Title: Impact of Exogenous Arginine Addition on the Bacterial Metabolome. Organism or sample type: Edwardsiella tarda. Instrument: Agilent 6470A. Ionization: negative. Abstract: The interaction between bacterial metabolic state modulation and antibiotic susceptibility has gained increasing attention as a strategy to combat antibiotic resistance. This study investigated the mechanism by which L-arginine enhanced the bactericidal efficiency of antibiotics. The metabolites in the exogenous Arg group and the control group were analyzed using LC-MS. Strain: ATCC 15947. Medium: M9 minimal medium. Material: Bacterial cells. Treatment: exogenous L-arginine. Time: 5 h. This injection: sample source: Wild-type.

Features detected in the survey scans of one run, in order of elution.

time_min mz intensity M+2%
10.01 438.999 9.8e5 -
10.01 465.263 4.8e5 -
10.01 961.483 1.8e6 -
10.01 125.810 1.2e6 -
10.01 1029.468 1.1e6 -
10.01 434.649 1.0e6 -
10.01 130.917 7.6e5 -
10.01 115.897 6.9e5 -
10.01 437.759 5.4e5 -
10.01 701.185 5.0e5 -
10.01 629.186 4.7e5 -
10.01 432.766 4.6e5 -
10.02 185.021 3.0e6 -
10.02 435.847 1.8e6 -
10.02 115.922 8.6e5 -
10.02 434.667 8.2e5 -
10.02 534.319 7.8e5 -
10.02 109.066 1.9e6 -
10.02 520.227 1.5e6 -
10.02 565.209 1.0e6 -
10.02 115.942 8.6e5 -
10.02 494.211 6.3e5 -
10.03 633.197 1.0e6 -
10.03 641.219 7.6e5 -
10.03 224.832 6.5e5 -
10.04 117.927 4.1e6 -
10.04 435.187 2.1e6 -
10.04 649.276 9.1e5 -
10.04 463.206 5.5e5 -
10.04 900.539 4.5e5 -
10.04 1030.472 4.4e5 -
10.04 279.232 2.3e6 -
10.04 347.220 1.1e6 -
10.04 118.925 1.1e6 -
10.04 130.928 1.1e6 -
10.05 112.986 8.6e5 -
10.05 130.937 4.4e5 -
10.06 433.541 1.4e6 -
10.06 438.993 1.3e6 -
10.06 381.230 8.2e5 -
10.06 126.029 8.2e5 -
10.06 436.311 6.5e5 -
10.06 268.545 6.2e5 -
10.06 265.930 5.9e5 -
10.06 979.152 4.8e5 -
10.07 267.149 1.1e6 -
10.07 463.246 8.3e5 -
10.07 109.067 5.5e5 -
10.07 115.915 4.6e5 -
10.07 308.997 4.5e5 -
10.08 435.432 3.4e6 -
10.08 437.965 8.2e5 -
10.08 503.027 4.6e5 -
10.08 432.544 2.6e6 -
10.08 123.082 6.3e5 -
10.09 492.524 1.2e6 -
10.10 592.234 3.2e6 -
10.10 493.334 2.7e6 -
10.10 267.241 1.5e6 -
10.10 118.925 1.2e6 -
10.10 267.246 9.7e5 -
10.10 123.331 6.3e5 -
10.10 267.310 6.1e5 -
10.10 950.551 2.3e6 18
10.10 489.058 1.6e6 -
10.10 495.593 1.6e6 -
10.10 550.268 1.1e6 -
10.10 1007.610 9.5e5 -
10.10 438.999 6.5e5 -
10.10 115.617 6.3e5 -
10.10 1086.525 5.9e5 -
10.11 492.109 3.7e6 -
10.11 123.080 2.9e6 -
10.11 123.328 1.7e6 -
10.11 764.260 1.7e6 -
10.11 832.247 8.5e5 -
10.11 1018.539 7.7e5 -
10.11 434.658 5.0e5 -
10.12 696.272 3.5e6 -
10.12 900.235 5.6e5 -
10.12 646.243 4.4e5 -
10.13 130.928 9.6e5 -
10.13 493.525 6.3e5 -
10.14 115.944 7.3e5 -
10.14 113.007 7.1e5 -
10.14 130.972 6.8e5 -
10.15 118.925 1.0e6 -
10.15 574.312 4.8e5 -
10.19 442.893 7.0e5 -
10.19 112.963 6.9e5 -
10.20 118.925 1.1e6 -
10.20 112.988 8.8e5 -
10.20 402.894 6.1e5 -
10.20 130.948 5.5e5 -
10.20 718.856 4.8e5 -
10.20 426.922 4.8e5 -
10.21 432.551 2.0e6 -
10.21 548.296 1.7e6 -
10.21 157.011 7.1e5 -
10.21 437.229 6.0e5 -
10.21 283.264 4.4e5 -
10.22 113.006 9.2e5 -
10.22 115.924 5.7e5 -
10.23 559.226 3.4e6 -
10.24 105.813 2.4e6 -
10.24 627.213 1.8e6 -
10.24 105.815 9.6e5 -
10.24 695.202 8.6e5 -
10.24 106.064 5.9e5 -
10.24 481.211 5.3e5 -
10.24 480.274 5.0e5 -
10.24 109.067 4.9e5 -
10.24 949.481 5.5e5 -
10.24 130.937 4.4e5 -
10.25 425.869 5.8e5 -
10.26 859.513 1.9e6 -
10.26 881.493 1.2e6 -
10.26 224.833 7.1e5 -
10.26 341.004 5.4e5 -
10.26 578.869 5.1e5 -
10.26 775.189 2.8e6 -
10.26 436.080 2.2e6 -
10.26 535.176 1.7e6 -
10.26 708.205 1.5e6 -
10.26 494.290 1.3e6 -
10.26 118.925 1.2e6 -
10.26 573.233 1.2e6 -
10.26 844.180 6.5e5 -
10.26 635.261 4.9e5 -
10.27 961.482 2.5e6 17
10.27 1097.455 8.2e5 -
10.27 503.444 7.3e5 -
10.27 109.314 6.8e5 -
10.27 593.208 6.7e5 -
10.28 167.010 1.9e6 -
10.28 911.164 1.2e6 -
10.28 568.361 6.4e5 -
10.28 224.827 6.1e5 -
10.28 900.538 4.8e5 -
10.29 640.217 3.4e6 -
10.29 436.424 2.6e6 -
10.29 125.810 1.2e6 -
10.29 436.098 9.2e5 -
10.29 267.313 5.9e5 -
10.29 657.173 5.7e5 -
10.29 1047.139 5.2e5 -
10.29 358.995 4.5e5 -
10.29 355.019 4.5e5 -
10.29 589.183 1.5e6 -
10.29 1030.472 6.9e5 -
10.29 267.216 4.4e5 -
10.30 436.290 3.7e6 -
10.30 503.257 2.1e6 -
10.30 109.066 1.9e6 -
10.30 436.299 1.9e6 -
10.30 112.987 1.1e6 -
10.30 313.238 1.0e6 -
10.30 267.150 6.1e5 -
10.30 125.813 5.8e5 -
10.30 1165.443 5.6e5 -
10.30 894.498 3.4e6 -
10.30 561.198 1.2e6 -
10.30 979.152 8.7e5 -
10.31 116.950 5.2e5 -
10.32 587.191 5.4e5 -
10.32 590.188 5.2e5 -
10.32 432.766 5.1e5 -
10.32 569.218 5.1e5 -
10.32 895.501 1.0e6 -
10.32 506.245 9.5e5 -
10.32 503.283 9.4e5 -
10.32 494.212 8.1e5 -
10.32 403.208 7.0e5 -
10.32 550.313 4.8e5 -
10.32 539.184 4.5e5 -
10.33 1029.468 1.4e6 -
10.33 367.157 1.1e6 -
10.33 641.220 9.5e5 -
10.33 396.159 5.9e5 -
10.33 575.170 5.7e5 -
10.33 725.475 4.7e5 -
10.33 433.542 1.3e6 -
10.33 495.205 1.1e6 -
10.33 471.194 8.5e5 -
10.33 435.854 8.1e5 -
10.33 241.010 4.4e5 -
10.34 112.963 7.2e5 -
10.34 130.917 7.2e5 -
10.34 267.155 5.5e5 -
10.34 267.317 5.4e5 -
10.34 435.584 4.3e5 -
10.35 629.186 9.6e5 -
10.35 100.925 7.6e5 -
10.35 697.174 4.7e5 -
10.35 405.015 4.5e5 -
10.36 435.196 3.5e6 -
10.36 843.176 1.6e6 -
10.36 437.966 1.2e6 -
10.36 776.193 9.4e5 -
10.36 130.972 7.8e5 -
10.36 438.999 6.9e5 -
10.36 432.563 1.2e6 -
10.36 259.001 4.6e5 -
10.37 118.925 1.3e6 -
10.37 130.928 1.2e6 -
10.37 115.924 5.3e5 -
10.37 435.307 3.5e6 -
10.37 493.209 3.0e6 -
10.37 267.311 4.6e5 -
10.38 432.545 3.4e6 -
10.38 558.283 5.9e5 -
10.38 291.007 4.4e5 -
10.38 506.325 9.9e5 -
10.38 113.008 6.6e5 -
10.40 437.984 3.3e6 -
10.40 435.431 3.3e6 -
10.40 115.896 8.3e5 -
10.41 384.161 1.4e6 -
10.41 781.461 1.1e6 -
10.41 849.451 7.3e5 -
10.41 512.290 4.4e5 -
10.41 521.166 4.4e5 -
10.42 355.157 3.8e6 -
10.42 391.208 2.8e6 -
10.42 527.182 1.9e6 -
10.42 301.238 1.4e6 -
10.42 713.475 1.4e6 -
10.42 533.453 8.6e5 -
10.43 459.195 3.0e6 -
10.43 436.425 1.2e6 -
10.43 595.169 1.2e6 -
10.43 113.006 8.4e5 -
10.43 385.190 8.1e5 -
10.43 115.943 7.7e5 -
10.43 731.145 5.6e5 -
10.43 453.179 5.0e5 -
10.44 435.073 2.3e6 -
10.44 118.925 1.2e6 -
10.45 663.157 9.6e5 -
10.45 605.418 8.4e5 -
10.45 115.924 5.7e5 -
10.46 577.276 1.5e6 -
10.46 645.264 4.4e5 -
10.47 503.033 4.9e5 -
10.48 118.925 1.3e6 -
10.48 578.279 5.0e5 -
10.48 475.327 4.9e5 -
10.49 159.946 1.0e6 -
10.49 112.962 9.6e5 -
10.50 585.432 5.3e5 -
10.51 130.948 7.5e5 -
10.52 437.984 1.2e6 -
10.52 506.324 9.3e5 -
10.52 477.342 6.8e5 -
10.53 404.228 7.4e5 -
10.54 437.980 1.2e6 -
10.55 393.278 1.1e6 30
10.56 118.925 1.3e6 -
10.56 436.272 8.3e5 -
10.56 440.222 6.9e5 -
10.57 423.269 9.6e5 -
10.58 463.246 1.7e6 -
10.58 463.207 5.2e5 -
10.59 173.925 3.7e6 -
10.59 223.028 2.5e6 -
10.59 313.078 8.3e5 -
10.60 165.040 3.0e6 -
10.60 149.008 1.1e6 -
10.61 403.225 2.5e6 -
10.62 443.247 2.0e6 -
10.62 635.456 4.4e5 -
10.63 349.236 1.9e6 -
10.63 239.059 1.7e6 -
10.63 417.223 4.7e5 -
10.65 559.226 3.2e6 5
10.65 627.214 1.9e6 -
10.65 695.202 1.0e6 -
10.65 105.813 9.5e5 -
10.65 701.438 5.1e5 -
10.66 763.190 5.1e5 -
10.66 481.210 4.4e5 -
10.67 118.925 1.2e6 -
10.67 521.287 7.8e5 -
10.68 115.914 5.2e5 -
10.68 182.987 4.5e5 -
10.70 100.951 4.7e5 -
10.71 473.221 7.3e5 -
10.72 440.223 2.1e6 -
10.72 117.935 1.8e6 -
10.72 118.925 1.8e6 -
10.72 102.931 1.3e6 -
10.72 134.920 1.0e6 -
10.72 269.248 5.6e5 -
10.72 996.825 5.1e5 -
10.73 100.826 5.1e5 -
10.73 100.914 4.6e5 -
10.74 489.277 3.9e6 7
10.74 283.110 1.4e6 -
10.74 449.284 9.2e5 -
10.74 144.991 8.8e5 -
10.74 115.915 6.8e5 -
10.74 449.231 4.7e5 -
10.74 130.496 4.5e5 -
10.74 115.547 4.5e5 -
10.74 131.393 4.5e5 -
10.75 115.943 1.5e6 -
10.75 130.972 1.4e6 -
10.76 324.134 4.6e5 -
10.77 789.206 6.6e5 -
10.78 585.242 3.7e6 7
10.78 653.230 2.3e6 -
10.78 721.218 1.1e6 -
10.78 112.317 8.2e5 -
10.78 507.225 5.5e5 -
10.79 190.928 1.8e6 -
10.79 326.903 7.5e5 -
10.79 462.878 4.6e5 -
10.83 449.286 6.9e5 -
10.85 113.007 1.3e6 -
10.87 492.273 1.8e6 -
10.87 590.902 5.0e5 -
10.88 181.975 8.6e5 -
10.92 115.898 5.7e5 -
10.94 701.438 6.5e5 -
10.95 374.906 2.7e6 -
10.95 249.963 2.0e6 -
10.95 113.006 1.4e6 -
10.95 860.849 1.3e6 -
10.95 494.911 1.0e6 -
10.95 630.886 7.8e5 -
10.95 492.775 5.8e5 -
10.96 792.861 2.3e6 -
10.96 442.894 2.1e6 -
10.96 578.869 1.6e6 -
10.96 562.898 9.4e5 -
10.96 698.874 5.9e5 -
10.96 758.867 5.8e5 -
10.96 580.866 5.0e5 -
10.96 648.854 4.6e5 -
10.97 724.873 3.9e6 -
10.97 118.925 1.3e6 -
10.97 376.903 8.3e5 -
10.97 928.837 8.1e5 -
10.99 444.891 6.9e5 -
10.99 274.885 5.7e5 -
11.00 396.891 7.7e5 -
11.00 512.878 6.7e5 -
11.01 252.903 4.8e5 -
11.02 170.943 1.0e6 -
11.03 258.916 8.3e5 -
11.03 250.964 7.7e5 -
11.03 115.944 7.7e5 -
11.03 115.898 7.1e5 -
11.04 238.931 2.9e6 -
11.04 190.928 2.4e6 -
11.04 326.903 1.1e6 -
11.04 318.952 9.9e5 -
11.04 606.856 8.0e5 -
11.04 146.937 7.8e5 -
11.04 410.860 7.6e5 -
11.04 690.879 5.4e5 -
11.05 394.890 2.2e6 -
11.05 342.872 7.6e5 -
11.05 130.937 4.6e5 -
11.05 530.865 4.4e5 -
11.06 317.951 2.5e6 -
11.06 240.928 9.3e5 -
11.06 449.286 7.2e5 -
11.06 674.844 5.2e5 -
11.06 116.905 4.7e5 -
11.07 541.270 1.4e6 -
11.07 384.948 5.4e5 -
11.07 290.948 5.3e5 -
11.08 385.938 1.9e6 -
11.08 538.868 1.1e6 -
11.08 454.926 7.0e5 -
11.08 316.959 6.7e5 -
11.08 478.847 4.9e5 -
11.09 306.919 3.7e6 -
11.09 653.230 2.7e6 7
11.09 510.881 2.0e6 -
11.09 646.857 1.0e6 -
11.09 685.482 8.1e5 -
11.09 512.288 7.6e5 -
11.09 714.845 7.4e5 -
11.09 130.916 6.5e5 -
11.09 600.253 4.5e5 -
11.10 281.248 4.0e6 -
11.10 470.881 1.6e6 -
11.10 721.218 1.5e6 -
11.10 112.317 9.1e5 -
11.10 789.206 8.1e5 -
11.10 507.225 6.4e5 42
11.10 857.194 5.9e5 -
11.11 266.919 1.8e6 -
11.13 697.509 8.0e5 -
11.13 449.303 7.1e5 -
11.13 449.442 5.6e5 -
11.14 118.926 1.2e6 -
11.15 341.269 6.5e5 -
